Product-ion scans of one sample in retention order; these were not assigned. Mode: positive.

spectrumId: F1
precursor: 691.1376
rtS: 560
mz: [691.141, 575.508, 225.061, 575.464, 343.025, 155.006, 284.070, 226.019, 279.283, 247.250, 282.056, 297.274, 576.534, 356.076, 355.219, 549.479, 293.209, 355.066]
intensity: [100, 32, 22, 17, 12, 11, 11, 11, 11, 10, 10, 10, 10, 10, 10, 9, 9, 8]

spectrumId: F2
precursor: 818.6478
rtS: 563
mz: [818.649, 706.525, 603.537, 575.495, 604.553, 222.013, 428.241, 484.277, 438.276, 606.549, 262.133, 234.155, 189.129, 379.296, 662.525, 589.505, 594.388, 558.390]
intensity: [100, 31, 24, 22, 20, 19, 18, 17, 17, 15, 14, 13, 12, 12, 11, 11, 10, 9]

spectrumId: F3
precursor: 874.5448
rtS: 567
mz: [706.622, 707.618, 708.640, 204.131, 285.262, 599.234, 603.527, 717.451, 247.999, 341.011, 596.503, 563.370, 825.940, 575.483, 464.059, 510.203, 184.073, 275.025]
intensity: [100, 33, 18, 14, 14, 11, 11, 11, 10, 10, 10, 9, 9, 9, 9, 9, 9, 8]

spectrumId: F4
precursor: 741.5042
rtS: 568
mz: [741.496, 601.522, 599.516, 599.495, 600.501, 184.072, 115.080, 149.059, 575.488, 137.130, 416.288, 193.167, 153.067, 143.085, 195.004, 739.488, 355.078, 430.092]
intensity: [100, 35, 34, 33, 31, 30, 26, 24, 23, 19, 18, 17, 16, 16, 16, 15, 15, 15]

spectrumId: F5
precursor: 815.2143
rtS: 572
mz: [355.069, 239.098, 299.061, 341.019, 282.054, 359.029, 356.071, 221.083, 300.061, 281.052, 285.007, 184.072, 429.087, 167.056, 357.065, 207.032, 344.985, 706.516]
intensity: [100, 52, 36, 25, 24, 22, 22, 21, 20, 17, 16, 14, 14, 13, 13, 13, 12, 12]

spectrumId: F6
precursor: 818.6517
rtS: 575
mz: [818.650, 239.096, 281.055, 355.063, 299.063, 221.091, 372.250, 299.030, 285.013, 184.071, 260.154, 334.136, 359.044, 594.412, 282.063, 639.503, 240.102, 167.056]
intensity: [100, 37, 37, 27, 27, 26, 20, 19, 18, 17, 17, 17, 17, 17, 15, 15, 15, 15]

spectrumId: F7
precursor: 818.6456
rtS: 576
mz: [818.656, 706.525, 167.053, 707.544, 355.078, 221.085, 299.061, 548.396, 400.979, 356.073, 575.496, 335.176, 266.989, 223.080, 605.542, 320.186, 596.421, 562.332]
intensity: [100, 45, 32, 26, 25, 24, 22, 22, 22, 21, 20, 18, 18, 16, 16, 16, 15, 15]

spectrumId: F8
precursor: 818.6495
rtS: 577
mz: [818.656, 707.521, 706.521, 355.064, 299.060, 239.098, 605.536, 282.058, 357.065, 708.531, 416.038, 428.239, 576.502, 269.002, 603.524, 536.290, 352.134, 530.388]
intensity: [100, 45, 43, 35, 29, 21, 20, 19, 19, 19, 18, 15, 15, 14, 13, 12, 12, 12]

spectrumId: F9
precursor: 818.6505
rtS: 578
mz: [818.656, 706.530, 299.062, 239.097, 707.540, 575.518, 605.553, 604.534, 482.267, 149.040, 358.304, 236.029, 236.086, 606.566, 359.044, 280.154, 607.526, 241.056]
intensity: [100, 73, 26, 25, 24, 24, 22, 19, 19, 16, 16, 16, 15, 15, 14, 13, 13, 13]

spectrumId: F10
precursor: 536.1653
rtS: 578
mz: [299.062, 281.052, 344.979, 167.057, 149.045, 300.060, 282.053, 415.039, 147.066, 326.971, 225.043, 301.060, 341.019, 282.277, 221.084, 283.052, 239.095, 416.039]
intensity: [100, 96, 27, 26, 23, 21, 21, 21, 20, 19, 17, 16, 15, 13, 12, 11, 9, 9]

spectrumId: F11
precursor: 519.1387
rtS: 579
mz: [299.062, 281.052, 167.055, 149.045, 282.049, 147.066, 326.962, 344.975, 301.062, 300.061, 225.045, 283.047, 341.014, 223.062, 415.034, 239.095, 345.975, 328.964]
intensity: [100, 78, 44, 33, 32, 21, 21, 19, 19, 17, 13, 13, 11, 11, 9, 9, 8, 7]

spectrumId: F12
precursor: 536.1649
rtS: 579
mz: [299.062, 281.052, 149.044, 415.036, 300.062, 167.055, 147.066, 326.966, 344.976, 282.054, 221.085, 301.060, 416.036, 239.094, 341.019, 359.029, 283.046, 225.045]
intensity: [100, 81, 35, 28, 28, 22, 20, 19, 18, 17, 17, 15, 14, 12, 12, 11, 10, 7]

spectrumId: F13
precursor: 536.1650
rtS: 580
mz: [299.062, 281.052, 149.045, 147.065, 282.053, 167.057, 300.064, 344.979, 326.970, 415.036, 301.059, 223.065, 239.094, 225.045, 341.017, 359.028, 345.976, 150.047]
intensity: [100, 73, 33, 31, 28, 28, 27, 21, 20, 18, 17, 13, 13, 12, 11, 11, 10, 9]

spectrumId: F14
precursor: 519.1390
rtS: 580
mz: [299.059, 281.052, 149.045, 300.064, 282.051, 344.975, 167.060, 147.064, 225.045, 415.039, 150.050, 301.059, 326.971, 342.012, 341.024, 328.960, 266.996, 283.055]
intensity: [100, 81, 34, 21, 18, 16, 16, 15, 13, 12, 12, 12, 11, 11, 10, 9, 9, 8]

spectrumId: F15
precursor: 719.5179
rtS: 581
mz: [719.514, 593.373, 575.504, 453.221, 717.431, 621.482, 576.508, 594.367, 579.355, 716.019, 113.134, 264.251, 467.224, 338.122, 263.243, 115.078, 251.042, 607.404]
intensity: [100, 66, 52, 42, 40, 39, 37, 29, 28, 27, 25, 23, 20, 20, 19, 19, 18, 18]

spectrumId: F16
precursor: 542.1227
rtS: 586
mz: [542.124, 387.217, 188.999, 247.205, 149.064, 185.009, 158.040, 246.142, 317.211, 282.053, 328.962, 539.583, 362.029, 224.074, 311.304, 534.227, 540.519]
intensity: [100, 16, 15, 14, 13, 13, 13, 12, 12, 11, 10, 10, 9, 8, 8, 7, 6]

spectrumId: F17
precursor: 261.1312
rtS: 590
mz: [261.132, 193.191, 150.064, 189.086, 219.225, 156.866, 192.873, 190.878, 148.042, 172.097, 230.863, 235.900, 132.053, 166.131, 210.873]
intensity: [100, 12, 10, 10, 8, 7, 7, 6, 6, 6, 6, 4, 4, 4, 3]

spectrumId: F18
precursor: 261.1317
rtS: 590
mz: [261.134, 184.102, 169.095, 220.156, 161.065, 245.121, 150.103, 181.071, 233.903, 172.857, 231.871]
intensity: [100, 33, 18, 17, 13, 12, 11, 10, 9, 7, 5]

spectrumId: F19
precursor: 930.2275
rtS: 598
mz: [930.232, 355.072, 357.070, 356.072, 431.087, 372.102, 359.026, 373.102, 358.069, 300.062, 429.086, 223.063, 341.020, 430.085, 343.015, 361.030, 285.012, 359.065]
intensity: [100, 56, 56, 34, 22, 21, 20, 19, 17, 15, 15, 15, 13, 13, 12, 11, 11, 11]

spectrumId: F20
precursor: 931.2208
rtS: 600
mz: [929.226, 931.224, 355.069, 357.066, 356.075, 432.084, 358.069, 373.095, 359.064, 431.086, 299.072, 341.017, 371.096, 300.057, 286.010, 374.096, 359.032, 362.026]
intensity: [100, 71, 27, 27, 17, 11, 10, 10, 8, 8, 7, 7, 7, 6, 6, 6, 6, 5]

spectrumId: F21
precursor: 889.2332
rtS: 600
mz: [355.065, 341.018, 429.094, 359.024, 281.049, 225.045, 221.085, 299.060, 360.025, 167.059, 343.001, 326.973, 149.058, 300.062, 239.104, 266.999, 239.236, 223.076]
intensity: [100, 74, 69, 49, 43, 40, 38, 36, 31, 30, 28, 27, 23, 20, 19, 18, 18, 17]

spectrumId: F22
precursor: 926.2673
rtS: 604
mz: [371.102, 355.069, 341.017, 356.070, 359.034, 429.086, 431.078, 357.067, 445.113, 299.066, 285.015, 207.032, 372.100, 223.070, 225.040, 358.054, 267.000, 373.099]
intensity: [100, 99, 63, 59, 58, 50, 42, 41, 40, 31, 29, 27, 26, 23, 21, 21, 20, 20]

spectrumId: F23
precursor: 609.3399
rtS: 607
mz: [609.336, 352.005, 239.101, 233.063, 219.951, 592.588, 310.298, 267.054, 275.114, 607.399, 378.694, 607.351, 606.404, 393.089, 383.324, 313.195, 567.362, 593.020]
intensity: [100, 19, 18, 15, 15, 13, 12, 12, 11, 11, 10, 10, 9, 9, 9, 9, 8, 7]

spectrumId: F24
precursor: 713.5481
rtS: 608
mz: [433.304, 713.538, 434.301, 575.502, 695.527, 621.491, 133.998, 323.924, 399.397, 379.326, 451.069, 610.971, 519.384, 629.113, 123.114, 377.315, 540.009, 420.939]
intensity: [100, 66, 42, 24, 20, 19, 15, 15, 15, 15, 14, 14, 13, 13, 13, 13, 13, 12]

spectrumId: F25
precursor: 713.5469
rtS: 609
mz: [433.310, 713.539, 434.308, 461.202, 711.169, 198.140, 695.536, 433.381, 471.030, 268.981, 710.019, 542.225, 244.070, 342.293, 378.325, 461.005, 434.264, 542.450]
intensity: [100, 44, 21, 10, 7, 6, 6, 6, 5, 5, 5, 5, 5, 5, 4, 4, 4, 4]

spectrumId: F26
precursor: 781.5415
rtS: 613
mz: [184.073, 433.301, 713.545, 714.559, 146.979, 597.490, 679.482, 598.497, 721.466, 125.000, 715.568, 108.042, 230.167, 447.160, 355.133, 357.061, 722.474, 359.825]
intensity: [100, 34, 17, 13, 13, 10, 10, 8, 8, 6, 6, 6, 5, 5, 5, 4, 4, 4]

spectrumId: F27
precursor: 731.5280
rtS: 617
mz: [731.526, 563.465, 149.135, 727.947, 685.002, 492.182, 338.160, 239.046, 346.154, 328.324, 191.001, 336.178, 313.234, 588.576, 335.165, 233.178, 389.274, 417.100]
intensity: [100, 19, 18, 18, 16, 16, 15, 14, 14, 14, 14, 13, 13, 12, 12, 12, 12, 12]

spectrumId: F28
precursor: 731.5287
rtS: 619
mz: [731.528, 297.271, 263.244, 336.162, 177.942, 231.079, 727.985, 385.211, 202.004, 463.162, 677.523, 157.031, 728.470, 184.073, 253.251, 669.494, 692.993, 237.062]
intensity: [100, 25, 14, 14, 13, 13, 13, 13, 12, 12, 12, 10, 10, 10, 10, 10, 10, 10]

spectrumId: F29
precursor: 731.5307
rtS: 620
mz: [731.525, 589.524, 101.075, 184.073, 297.286, 632.435, 687.435, 190.899, 687.542, 355.071, 115.962, 148.981, 355.141, 550.890, 662.261, 157.109, 158.989, 728.985]
intensity: [100, 20, 20, 19, 18, 15, 15, 15, 13, 13, 12, 12, 12, 12, 12, 11, 10, 10]

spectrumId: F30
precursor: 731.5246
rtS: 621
mz: [731.529, 687.437, 686.438, 290.963, 688.462, 184.072, 729.684, 591.532, 728.382, 728.485, 589.541, 688.428, 631.569, 729.379, 411.124, 554.094, 664.990, 690.968]
intensity: [100, 90, 59, 20, 20, 18, 15, 14, 14, 14, 14, 14, 13, 12, 12, 12, 12, 12]

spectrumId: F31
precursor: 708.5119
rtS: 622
mz: [551.331, 495.267, 607.396, 663.453, 608.394, 552.329, 496.269, 664.457, 609.402, 439.206, 553.337, 308.193, 705.428, 111.115, 358.072, 708.520, 252.043, 497.279]
intensity: [100, 98, 64, 61, 36, 21, 20, 19, 12, 12, 11, 5, 5, 5, 4, 4, 4, 4]

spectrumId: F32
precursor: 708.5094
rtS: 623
mz: [495.264, 607.389, 551.328, 663.458, 552.329, 608.389, 496.269, 439.202, 664.458, 440.208, 609.386, 665.467, 667.573, 609.434, 470.201, 705.512, 706.438, 454.364]
intensity: [100, 100, 86, 53, 44, 35, 22, 19, 17, 13, 8, 6, 4, 3, 3, 3, 3, 3]

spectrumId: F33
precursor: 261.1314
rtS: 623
mz: [261.130, 192.874, 135.968, 161.105, 232.115, 208.887, 219.140]
intensity: [100, 16, 15, 14, 13, 9, 5]

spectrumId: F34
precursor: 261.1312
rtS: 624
mz: [261.133, 200.138, 98.977, 130.977, 147.975, 206.116]
intensity: [100, 15, 13, 10, 10, 10]

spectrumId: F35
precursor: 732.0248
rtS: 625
mz: [732.028, 688.443, 184.077, 257.213, 131.089, 211.050, 323.303, 163.068, 393.856, 339.160, 710.018, 340.851, 729.382, 546.362, 285.261, 591.529, 429.910, 612.559]
intensity: [100, 27, 25, 25, 23, 22, 21, 20, 20, 19, 19, 19, 19, 18, 17, 17, 17, 16]

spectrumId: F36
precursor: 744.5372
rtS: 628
mz: [744.536, 605.658, 604.545, 599.555, 441.254, 603.540, 441.801, 708.690, 445.275, 615.109, 741.449, 677.411, 549.485, 479.167, 609.365, 699.356, 578.297, 605.565]
intensity: [100, 20, 18, 17, 16, 15, 13, 13, 12, 12, 12, 12, 11, 11, 11, 11, 10, 10]

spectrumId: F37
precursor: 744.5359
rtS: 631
mz: [744.540, 603.532, 133.085, 120.965, 205.139, 528.910, 460.238, 301.065, 335.134, 337.180, 446.927, 674.632, 599.526, 216.929, 205.109, 231.071, 705.405, 325.216]
intensity: [100, 28, 24, 17, 15, 15, 15, 14, 14, 14, 14, 14, 14, 13, 13, 12, 12, 12]

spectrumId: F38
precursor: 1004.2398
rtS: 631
mz: [1004.246, 355.070, 357.067, 358.065, 299.060, 341.023, 283.049, 431.087, 359.035, 359.011, 342.023, 298.075, 371.105, 372.093, 415.031, 431.023, 417.036, 361.026]
intensity: [100, 44, 42, 23, 18, 17, 13, 13, 12, 11, 11, 11, 11, 11, 11, 9, 9, 9]

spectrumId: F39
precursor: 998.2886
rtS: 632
mz: [355.070, 371.102, 356.071, 429.089, 359.031, 357.066, 299.059, 372.099, 445.121, 285.012, 341.019, 281.053, 297.086, 223.064, 373.098, 446.119, 430.093, 267.003]
intensity: [100, 69, 43, 36, 31, 24, 23, 19, 19, 18, 18, 18, 18, 18, 16, 16, 13, 11]

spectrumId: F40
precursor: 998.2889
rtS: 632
mz: [355.070, 356.070, 371.102, 359.030, 429.088, 357.074, 299.061, 445.122, 281.049, 223.066, 285.010, 341.018, 342.018, 372.099, 431.100, 300.060, 430.085, 149.041]
intensity: [100, 42, 42, 36, 29, 29, 25, 22, 21, 21, 14, 14, 13, 10, 10, 10, 10, 10]

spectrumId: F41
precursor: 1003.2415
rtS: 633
mz: [1003.240, 355.071, 371.098, 359.025, 357.067, 299.059, 356.074, 431.089, 360.027, 281.058, 372.107, 429.093, 432.085, 297.085, 358.062, 342.021, 298.081, 282.059]
intensity: [100, 69, 33, 31, 29, 29, 27, 22, 22, 20, 19, 17, 17, 17, 13, 13, 13, 12]

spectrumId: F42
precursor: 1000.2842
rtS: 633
mz: [355.070, 371.099, 299.062, 359.024, 356.068, 357.070, 429.089, 341.019, 281.049, 223.062, 372.103, 430.093, 297.083, 373.098, 447.114, 342.028, 445.133, 285.012]
intensity: [100, 57, 39, 34, 32, 32, 32, 27, 24, 23, 21, 21, 19, 15, 15, 12, 12, 12]

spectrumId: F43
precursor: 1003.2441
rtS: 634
mz: [1003.242, 355.068, 356.069, 431.094, 429.087, 371.102, 374.096, 167.058, 359.019, 503.109, 358.086, 241.016, 222.101, 147.068, 430.102, 268.996, 417.038, 285.013]
intensity: [100, 52, 48, 40, 37, 36, 25, 24, 22, 21, 19, 17, 15, 15, 15, 14, 14, 14]

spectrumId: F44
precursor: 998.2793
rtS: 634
mz: [355.070, 429.092, 371.097, 299.059, 356.064, 297.075, 281.048, 223.062, 300.059, 360.026, 373.089, 357.079, 221.091, 228.163, 270.977, 223.775, 372.124, 147.070]
intensity: [100, 76, 48, 32, 28, 26, 25, 21, 20, 19, 19, 16, 16, 15, 14, 13, 13, 12]

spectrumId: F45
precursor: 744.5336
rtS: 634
mz: [744.539, 482.253, 551.492, 208.059, 505.001, 725.006, 712.462, 610.997, 728.554, 226.959, 461.235, 687.026, 325.206, 192.989, 606.964, 677.042, 742.525, 536.978]
intensity: [100, 15, 15, 13, 13, 12, 12, 12, 11, 11, 10, 10, 10, 10, 9, 9, 8, 7]

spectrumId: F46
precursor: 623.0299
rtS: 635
mz: [623.029, 540.004, 477.986, 475.995, 393.973, 455.984, 558.009, 415.971, 413.983, 289.945, 395.966, 457.985, 478.983, 476.989, 456.990, 351.970, 212.921, 267.940]
intensity: [100, 98, 50, 44, 31, 26, 23, 22, 20, 13, 12, 12, 11, 9, 9, 9, 9, 9]

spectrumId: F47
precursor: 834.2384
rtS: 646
mz: [355.070, 356.071, 239.091, 299.063, 357.070, 221.082, 147.067, 341.029, 575.496, 286.006, 359.038, 295.117, 223.079, 282.051, 831.606, 315.046, 416.034, 832.612]
intensity: [100, 48, 46, 22, 22, 21, 18, 16, 16, 15, 15, 13, 13, 12, 12, 12, 12, 12]

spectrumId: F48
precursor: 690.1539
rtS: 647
mz: [362.027, 690.150, 343.010, 228.034, 287.010, 344.011, 361.025, 432.090, 222.084, 225.041, 431.098, 687.501, 360.029, 357.065, 363.025, 355.071, 686.792, 169.059]
intensity: [100, 100, 90, 89, 86, 86, 80, 73, 72, 65, 64, 64, 63, 63, 60, 57, 57, 55]

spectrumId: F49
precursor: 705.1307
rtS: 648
mz: [705.128, 211.080, 431.996, 690.512, 551.325, 622.929, 664.995, 281.054, 662.980, 125.132, 542.995, 461.201, 656.118, 667.530, 130.998, 221.063, 607.380, 639.143]
intensity: [100, 40, 37, 35, 30, 29, 29, 28, 27, 26, 25, 23, 22, 22, 22, 22, 21, 21]

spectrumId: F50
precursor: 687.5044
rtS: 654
mz: [687.499, 362.680, 685.446, 430.090, 239.094, 550.966, 484.043, 274.276, 290.051, 285.007, 208.148, 341.021, 565.484, 259.236, 355.072, 207.033, 281.191, 683.585]
intensity: [100, 19, 19, 17, 17, 16, 16, 15, 15, 14, 14, 13, 13, 13, 12, 12, 12, 11]

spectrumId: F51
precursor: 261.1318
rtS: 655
mz: [261.132, 230.871, 177.093, 202.866, 219.119, 259.108, 152.983, 161.093, 217.159, 109.079, 221.168, 253.903, 171.077, 184.100]
intensity: [100, 18, 13, 13, 13, 13, 10, 10, 10, 9, 9, 9, 7, 5]

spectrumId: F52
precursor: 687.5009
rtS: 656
mz: [687.501, 685.434, 359.031, 299.057, 129.991, 355.067, 115.962, 685.354, 575.958, 200.991, 371.738, 431.104, 158.964, 304.197, 330.847, 685.548, 216.995, 627.033]
intensity: [100, 31, 15, 14, 12, 12, 11, 11, 10, 10, 10, 10, 10, 10, 9, 9, 9, 9]

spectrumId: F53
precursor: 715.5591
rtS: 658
mz: [435.326, 436.327, 433.310, 514.188, 302.184, 217.121, 361.010, 157.983, 690.843, 137.070, 329.245, 677.986, 577.598, 698.557, 505.977, 626.314, 649.032, 226.943]
intensity: [100, 47, 23, 22, 16, 16, 16, 15, 14, 14, 13, 13, 12, 11, 11, 11, 10, 10]

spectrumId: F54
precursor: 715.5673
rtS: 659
mz: [435.323, 715.559, 436.332, 461.210, 437.209, 305.249, 530.948, 615.546, 437.145, 312.308, 432.168, 600.295, 285.000, 713.447, 433.432, 433.305, 575.517, 162.992]
intensity: [100, 60, 34, 20, 16, 14, 14, 11, 10, 9, 9, 9, 9, 9, 9, 8, 8, 8]

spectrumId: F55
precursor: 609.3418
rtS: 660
mz: [609.347, 355.083, 356.707, 283.061, 326.954, 606.510, 299.075, 588.376, 221.090, 606.403, 234.951, 439.949, 299.052, 565.566, 606.296, 417.036, 439.201, 421.210]
intensity: [100, 27, 22, 18, 18, 16, 16, 14, 13, 13, 13, 13, 11, 10, 8, 8, 8, 7]

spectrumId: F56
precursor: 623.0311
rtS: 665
mz: [623.026, 540.004, 558.018, 477.993, 393.969, 475.999, 413.974, 541.014, 455.987, 351.961, 336.948, 415.973, 457.976, 311.945, 289.943, 331.955, 329.957, 373.968]
intensity: [100, 94, 51, 42, 41, 35, 29, 22, 18, 14, 13, 12, 12, 12, 11, 11, 10, 10]

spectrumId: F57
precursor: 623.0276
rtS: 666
mz: [623.031, 540.011, 477.985, 558.016, 331.954, 455.985, 541.004, 393.968, 351.958, 475.995, 289.947, 415.971, 413.980, 457.987, 274.940, 395.975, 352.936, 125.991]
intensity: [100, 80, 54, 39, 36, 28, 25, 24, 20, 19, 19, 19, 19, 19, 16, 15, 12, 10]

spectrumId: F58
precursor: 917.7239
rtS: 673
mz: [917.717, 321.860, 916.208, 369.152, 135.968, 782.537, 146.976, 647.448, 319.231, 679.063, 638.518, 466.309, 589.226, 851.317, 637.485, 600.498, 458.890, 222.045]
intensity: [100, 21, 20, 18, 18, 15, 14, 14, 14, 12, 12, 11, 10, 10, 10, 10, 9, 9]

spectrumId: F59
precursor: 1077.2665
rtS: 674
mz: [355.074, 1077.259, 356.067, 371.109, 429.082, 300.063, 430.103, 343.013, 372.090, 445.119, 372.118, 342.014, 447.068, 269.973, 447.120, 266.992, 299.055, 296.103]
intensity: [100, 58, 47, 27, 25, 22, 18, 18, 17, 16, 16, 15, 15, 15, 14, 14, 14, 13]

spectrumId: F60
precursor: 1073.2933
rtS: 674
mz: [355.077, 371.103, 429.093, 357.071, 430.093, 431.087, 445.119, 359.033, 299.062, 356.072, 281.051, 227.044, 239.097, 372.105, 285.011, 1069.218, 282.065, 148.066]
intensity: [100, 94, 35, 33, 31, 31, 25, 23, 21, 19, 18, 15, 15, 15, 14, 14, 13, 13]

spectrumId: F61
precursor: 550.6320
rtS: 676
mz: [550.625, 265.128, 548.325, 479.270, 547.349, 167.023, 481.260, 393.059, 453.375, 547.493, 493.991, 303.036, 259.000, 349.001, 532.502, 509.011, 548.542, 251.051]
intensity: [100, 16, 14, 13, 12, 12, 11, 10, 10, 10, 10, 8, 8, 7, 6, 6, 5, 5]

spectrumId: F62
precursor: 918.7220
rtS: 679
mz: [918.717, 916.182, 780.566, 917.220, 637.491, 915.797, 319.218, 769.315, 597.480, 685.434, 638.471, 318.254, 835.946, 476.164, 621.471, 792.970, 574.362, 848.103]
intensity: [100, 31, 23, 22, 22, 17, 16, 14, 14, 13, 13, 12, 11, 10, 10, 10, 9, 9]

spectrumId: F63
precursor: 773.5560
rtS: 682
mz: [773.559, 391.254, 158.989, 184.078, 770.324, 186.082, 707.217, 406.307, 575.508, 324.305, 545.368, 770.533, 551.271, 705.409, 505.333, 688.937, 727.970, 759.467]
intensity: [100, 17, 14, 12, 12, 11, 11, 11, 10, 10, 10, 10, 10, 9, 8, 8, 7, 7]

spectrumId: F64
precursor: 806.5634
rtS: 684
mz: [146.983, 623.500, 806.560, 601.521, 621.488, 602.517, 718.443, 802.907, 599.506, 774.059, 773.562, 802.558, 625.521, 467.252, 717.456, 157.998, 175.146, 624.513]
intensity: [100, 36, 17, 15, 14, 11, 10, 10, 9, 8, 8, 8, 7, 7, 6, 6, 6, 6]

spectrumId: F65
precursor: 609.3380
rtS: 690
mz: [609.336, 299.302, 282.282, 311.318, 327.332, 310.305, 217.105, 126.133, 281.048, 303.216, 544.006, 328.316, 315.963, 309.325, 355.062, 578.329, 590.339, 541.217]
intensity: [100, 37, 35, 32, 24, 23, 15, 15, 13, 13, 12, 12, 11, 11, 10, 9, 9, 9]

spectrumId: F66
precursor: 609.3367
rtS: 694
mz: [609.334, 327.332, 299.311, 476.964, 282.275, 310.313, 283.289, 590.357, 355.020, 607.490, 323.053, 568.037, 565.539, 231.127, 282.241, 419.001, 606.436, 311.312]
intensity: [100, 18, 16, 14, 11, 10, 9, 9, 9, 9, 9, 9, 8, 8, 7, 7, 6, 6]

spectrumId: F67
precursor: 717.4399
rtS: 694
mz: [717.441, 461.214, 269.065, 529.299, 714.585, 452.986, 667.252, 696.270, 259.125, 437.203, 461.163, 675.361, 714.285, 521.298, 438.204, 713.576, 461.430, 378.999]
intensity: [100, 74, 48, 41, 40, 38, 35, 32, 30, 30, 30, 30, 30, 29, 26, 24, 24, 21]

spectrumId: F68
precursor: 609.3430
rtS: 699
mz: [609.339, 310.302, 606.394, 283.266, 440.953, 419.004, 355.122, 579.132, 282.270, 275.096, 320.225, 251.124, 541.363, 607.315, 506.986, 226.964, 286.299, 607.266]
intensity: [100, 20, 14, 14, 14, 12, 11, 10, 9, 9, 9, 8, 7, 7, 7, 7, 7, 7]

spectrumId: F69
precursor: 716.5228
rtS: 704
mz: [716.514, 239.089, 433.228, 461.200, 633.028, 510.126, 398.409, 455.033, 577.505, 649.042]
intensity: [100, 26, 23, 23, 22, 19, 18, 17, 11, 11]

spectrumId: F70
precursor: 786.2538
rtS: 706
mz: [184.071, 185.075, 784.118, 783.218, 600.487, 424.900, 203.017, 287.167, 720.438, 459.006, 120.953, 167.985, 184.097, 602.511, 739.430, 126.002, 763.518, 603.522]
intensity: [100, 41, 36, 23, 19, 16, 16, 16, 16, 15, 15, 15, 15, 14, 14, 14, 14, 13]

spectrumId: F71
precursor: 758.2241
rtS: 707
mz: [184.075, 281.050, 299.063, 429.089, 359.028, 355.066, 239.095, 503.109, 415.035, 504.104, 185.085, 221.082, 240.091, 222.087, 223.085, 300.064, 207.041, 431.072]
intensity: [100, 40, 34, 29, 24, 22, 22, 18, 18, 12, 12, 11, 11, 9, 9, 9, 8, 7]

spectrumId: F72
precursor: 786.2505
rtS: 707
mz: [184.074, 739.428, 784.129, 179.104, 783.866, 646.998, 207.995, 174.994, 782.759, 388.791, 355.190, 784.469, 740.426, 177.991, 186.078, 183.940, 784.197, 405.100]
intensity: [100, 17, 11, 10, 9, 9, 8, 8, 8, 7, 7, 7, 7, 7, 6, 6, 6, 6]

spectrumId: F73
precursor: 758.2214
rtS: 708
mz: [184.074, 299.060, 359.029, 281.053, 415.041, 239.096, 355.084, 341.026, 225.043, 167.053, 360.032, 221.088, 147.063, 344.980, 185.074, 357.066, 503.120, 504.114]
intensity: [100, 41, 29, 24, 18, 15, 15, 11, 11, 10, 10, 9, 9, 9, 8, 7, 6, 6]

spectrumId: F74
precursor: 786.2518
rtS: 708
mz: [184.073, 740.431, 784.132, 226.947, 435.273, 125.002, 623.558, 467.253, 200.993, 253.077, 459.472, 741.413, 221.204, 655.236, 477.214, 502.407, 575.507, 715.555]
intensity: [100, 22, 21, 16, 15, 15, 14, 13, 10, 10, 10, 10, 10, 9, 9, 9, 8, 8]

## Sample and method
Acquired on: maXis
Run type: blank
Method: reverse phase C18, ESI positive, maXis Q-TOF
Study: IIN - Fungus-growing T. septentrionalis Gardens Extracts LC-MS/MS
Accession: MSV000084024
